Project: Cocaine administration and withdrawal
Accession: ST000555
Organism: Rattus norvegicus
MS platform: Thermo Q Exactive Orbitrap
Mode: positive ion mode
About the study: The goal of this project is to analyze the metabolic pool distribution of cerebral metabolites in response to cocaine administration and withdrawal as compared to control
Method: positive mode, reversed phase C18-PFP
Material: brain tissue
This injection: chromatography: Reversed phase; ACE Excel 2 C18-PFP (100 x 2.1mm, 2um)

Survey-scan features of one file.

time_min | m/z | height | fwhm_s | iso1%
5.85 | 461.4 | 2.6e4 | 3 | -
5.85 | 703.7 | 2.5e4 | 3 | -
5.85 | 622.0 | 2.4e4 | 3 | -
5.85 | 369.3 | 9.2e4 | 6 | -
5.85 | 639.6 | 7.8e4 | 4 | -
5.85 | 598.5 | 6.6e4 | 2 | -
5.85 | 614.3 | 5.1e4 | 5 | -
5.85 | 408.6 | 4.3e4 | 3 | -
5.85 | 663.3 | 3.7e4 | 4 | -
5.85 | 409.6 | 3.4e4 | 3 | -
5.85 | 284.3 | 3.2e4 | 4 | -
5.85 | 793.5 | 3.0e4 | 3 | -
5.85 | 397.1 | 3.0e4 | 3 | -
5.85 | 593.4 | 2.9e4 | 6 | -
5.85 | 466.8 | 2.5e4 | 7 | -
5.85 | 683.7 | 2.4e4 | 5 | -
5.86 | 416.5 | 9.7e4 | 2 | 31
5.86 | 415.0 | 8.1e4 | 2 | -
5.86 | 815.7 | 6.6e4 | 2 | 58
5.86 | 844.5 | 5.8e4 | 7 | -
5.86 | 894.4 | 4.6e4 | 19 | -
5.86 | 809.7 | 4.2e4 | 7 | -
5.86 | 698.5 | 4.0e4 | 7 | 60
5.86 | 405.8 | 3.7e4 | 4 | -
5.86 | 645.6 | 3.3e4 | 1 | -
5.86 | 794.3 | 3.2e4 | 2 | 38
5.86 | 793.0 | 3.2e4 | 3 | -
5.86 | 642.8 | 3.1e4 | 3 | -
5.86 | 759.5 | 2.9e4 | 13 | -
5.86 | 715.2 | 2.9e4 | 5 | -
5.86 | 601.6 | 2.9e4 | 6 | -
5.86 | 696.5 | 2.8e4 | 11 | -
5.86 | 758.4 | 2.7e4 | 5 | -
5.86 | 681.9 | 2.7e4 | 3 | -
5.86 | 823.5 | 2.6e4 | 2 | -
5.86 | 650.3 | 2.4e4 | 3 | -
5.87 | 689.4 | 5.5e4 | 3 | -
5.87 | 697.9 | 2.8e4 | 11 | -
5.87 | 643.8 | 2.4e4 | 3 | -
5.88 | 371.1 | 8.6e4 | 4 | -
5.88 | 890.7 | 3.5e4 | 4 | -
5.88 | 492.7 | 3.2e4 | 5 | -
5.88 | 920.0 | 2.8e4 | 4 | -
5.88 | 993.3 | 2.5e4 | 4 | -
5.88 | 615.6 | 8.2e4 | 3 | 32
5.88 | 621.3 | 8.0e4 | 2 | 36
5.88 | 609.4 | 7.8e4 | 3 | -
5.88 | 619.3 | 6.2e4 | 2 | 46
5.88 | 370.4 | 4.6e4 | 6 | -
5.88 | 368.6 | 4.3e4 | 6 | -
5.88 | 373.0 | 4.2e4 | 3 | -
5.88 | 716.3 | 4.0e4 | 5 | -
5.88 | 372.2 | 3.9e4 | 2 | -
5.88 | 623.3 | 3.3e4 | 3 | -
5.88 | 367.3 | 3.0e4 | 3 | -
5.88 | 831.6 | 2.9e4 | 4 | -
5.88 | 881.1 | 2.7e4 | 8 | -
5.88 | 909.5 | 2.4e4 | 14 | -
5.89 | 802.7 | 2.4e4 | 3 | -
5.90 | 393.4 | 5.8e4 | 3 | -
5.90 | 771.4 | 2.9e4 | 6 | -
5.91 | 738.4 | 1.1e5 | 3 | -
5.91 | 359.2 | 6.8e4 | 3 | 29
5.91 | 972.7 | 5.5e4 | 3 | 83
5.91 | 750.7 | 4.4e4 | 2 | -
5.91 | 387.3 | 3.4e4 | 5 | -
5.91 | 982.7 | 2.5e4 | 5 | -
5.92 | 375.5 | 6.4e4 | 4 | -
5.94 | 689.7 | 6.3e4 | 5 | -
5.94 | 96.1 | 5.7e4 | 5 | -
5.94 | 691.0 | 3.5e4 | 4 | -
5.94 | 665.6 | 3.1e4 | 2 | -
5.94 | 268.9 | 2.7e4 | 2 | -
5.94 | 640.4 | 2.6e4 | 4 | -
5.95 | 180.9 | 1.2e5 | 3 | -
5.95 | 643.1 | 2.6e4 | 4 | -
5.95 | 262.9 | 2.4e4 | 3 | -
5.96 | 882.3 | 7.4e4 | 3 | -
5.97 | 256.9 | 5.8e4 | 4 | -
5.97 | 288.7 | 4.7e4 | 3 | 27
5.97 | 528.6 | 3.8e4 | 3 | -
5.97 | 888.6 | 3.0e4 | 2 | -
5.97 | 674.5 | 6.1e4 | 4 | -
5.97 | 513.0 | 2.4e4 | 3 | -
5.98 | 817.8 | 1.1e5 | 3 | -
5.98 | 827.5 | 8.6e4 | 3 | 51
5.98 | 459.1 | 8.1e4 | 2 | 16
5.98 | 440.2 | 7.5e4 | 4 | -
5.98 | 795.3 | 4.4e4 | 3 | 79
5.98 | 485.1 | 4.4e4 | 4 | -
5.98 | 879.6 | 4.3e4 | 3 | -
5.98 | 852.5 | 3.7e4 | 3 | -
5.98 | 484.2 | 3.5e4 | 4 | -
5.98 | 876.9 | 3.0e4 | 2 | -
5.98 | 873.5 | 2.8e4 | 3 | 63
5.98 | 511.0 | 2.8e4 | 5 | -
5.98 | 744.7 | 2.8e4 | 3 | -
5.98 | 784.5 | 2.6e4 | 5 | -
5.98 | 881.0 | 2.5e4 | 3 | -
5.98 | 614.9 | 2.4e4 | 3 | -
5.99 | 185.1 | 1.1e5 | 3 | -
5.99 | 681.6 | 1.0e5 | 1 | -
5.99 | 153.2 | 9.7e4 | 2 | -
5.99 | 453.4 | 8.8e4 | 2 | -
5.99 | 800.0 | 8.7e4 | 2 | -
5.99 | 887.1 | 7.5e4 | 2 | -
5.99 | 864.4 | 6.5e4 | 3 | -
5.99 | 889.1 | 5.9e4 | 3 | -
5.99 | 909.1 | 2.9e4 | 3 | 67
5.99 | 920.4 | 2.7e4 | 6 | 88
5.99 | 747.4 | 9.1e4 | 2 | -
5.99 | 494.7 | 7.7e4 | 4 | -
5.99 | 934.6 | 6.5e4 | 3 | -
5.99 | 408.7 | 6.5e4 | 2 | -
5.99 | 681.0 | 6.2e4 | 3 | 60
5.99 | 889.9 | 5.6e4 | 2 | -
5.99 | 885.4 | 5.5e4 | 4 | -
5.99 | 942.3 | 4.5e4 | 2 | -
5.99 | 941.0 | 4.0e4 | 2 | -
5.99 | 742.3 | 4.0e4 | 6 | -
5.99 | 929.5 | 3.8e4 | 5 | 58
5.99 | 894.1 | 3.7e4 | 4 | -
5.99 | 932.5 | 3.5e4 | 2 | 70
5.99 | 703.4 | 3.4e4 | 2 | -
5.99 | 822.3 | 3.3e4 | 6 | -
5.99 | 922.5 | 3.1e4 | 4 | -
5.99 | 997.8 | 3.0e4 | 2 | 57
5.99 | 923.1 | 3.0e4 | 2 | 44
5.99 | 710.6 | 2.9e4 | 3 | -
5.99 | 994.5 | 2.6e4 | 4 | -
5.99 | 437.8 | 2.6e4 | 6 | -
5.99 | 936.1 | 2.4e4 | 3 | -
6.00 | 688.2 | 1.2e5 | 2 | -
6.00 | 689.2 | 9.2e4 | 3 | 52
6.00 | 917.9 | 7.2e4 | 2 | -
6.00 | 497.2 | 7.1e4 | 2 | -
6.00 | 687.1 | 6.6e4 | 2 | -
6.00 | 428.4 | 5.7e4 | 3 | -
6.00 | 693.5 | 5.5e4 | 3 | -
6.00 | 686.2 | 4.8e4 | 4 | -
6.00 | 746.3 | 4.8e4 | 6 | -
6.00 | 748.1 | 4.7e4 | 3 | -
6.00 | 533.7 | 4.5e4 | 7 | -
6.00 | 591.3 | 4.3e4 | 5 | -
6.00 | 510.2 | 4.0e4 | 3 | -
6.00 | 429.6 | 3.7e4 | 3 | -
6.00 | 697.2 | 3.7e4 | 6 | -
6.00 | 750.0 | 3.5e4 | 2 | -
6.00 | 754.3 | 3.3e4 | 5 | -
6.00 | 526.4 | 3.2e4 | 3 | -
6.00 | 859.6 | 3.2e4 | 4 | -
6.00 | 947.1 | 2.9e4 | 3 | -
6.00 | 696.2 | 2.9e4 | 7 | -
6.00 | 647.3 | 2.8e4 | 12 | -
6.00 | 919.3 | 2.7e4 | 6 | -
6.00 | 954.4 | 2.7e4 | 5 | 73
6.00 | 722.6 | 2.5e4 | 4 | -
6.00 | 573.6 | 2.5e4 | 3 | -
6.00 | 884.5 | 2.5e4 | 4 | -
6.00 | 953.3 | 2.5e4 | 9 | -
6.00 | 768.3 | 2.4e4 | 2 | -
6.00 | 972.3 | 2.4e4 | 3 | -
6.00 | 440.9 | 2.4e4 | 7 | -
6.01 | 427.9 | 8.2e4 | 2 | -
6.01 | 528.4 | 8.1e4 | 2 | 55
6.01 | 534.4 | 6.4e4 | 1 | -
6.01 | 898.1 | 5.6e4 | 3 | -
6.01 | 723.3 | 4.5e4 | 3 | -
6.01 | 521.3 | 4.5e4 | 2 | -
6.01 | 743.4 | 3.2e4 | 3 | -
6.01 | 892.2 | 3.0e4 | 5 | 62
6.01 | 502.1 | 2.9e4 | 4 | -
6.01 | 538.6 | 2.8e4 | 5 | -
6.01 | 499.2 | 2.7e4 | 4 | -
6.01 | 630.9 | 2.6e4 | 5 | -
6.01 | 677.8 | 2.5e4 | 1 | -
6.01 | 633.3 | 2.4e4 | 11 | -
6.01 | 690.1 | 8.6e4 | 14 | -
6.01 | 691.3 | 7.1e4 | 7 | -
6.01 | 692.3 | 6.8e4 | 4 | -
6.01 | 522.3 | 5.3e4 | 7 | -
6.01 | 693.8 | 4.7e4 | 3 | -
6.01 | 694.8 | 3.9e4 | 4 | -
6.01 | 523.4 | 3.3e4 | 7 | -
6.01 | 536.2 | 3.3e4 | 5 | -
6.01 | 537.2 | 3.1e4 | 3 | -
6.01 | 788.7 | 3.1e4 | 3 | -
6.01 | 531.5 | 3.0e4 | 3 | -
6.01 | 754.0 | 2.5e4 | 3 | -
6.01 | 770.5 | 2.4e4 | 3 | -
6.01 | 474.3 | 2.4e4 | 3 | -
6.02 | 318.8 | 3.7e4 | 9 | -
6.02 | 291.0 | 3.5e4 | 3 | -
6.02 | 566.0 | 3.0e4 | 4 | -
6.02 | 765.4 | 2.7e4 | 3 | -
6.02 | 645.0 | 2.6e4 | 9 | -
6.02 | 416.5 | 2.5e4 | 2 | -
6.02 | 548.3 | 2.4e4 | 7 | -
6.03 | 300.8 | 1.0e5 | 2 | 23
6.03 | 274.1 | 4.7e4 | 4 | -
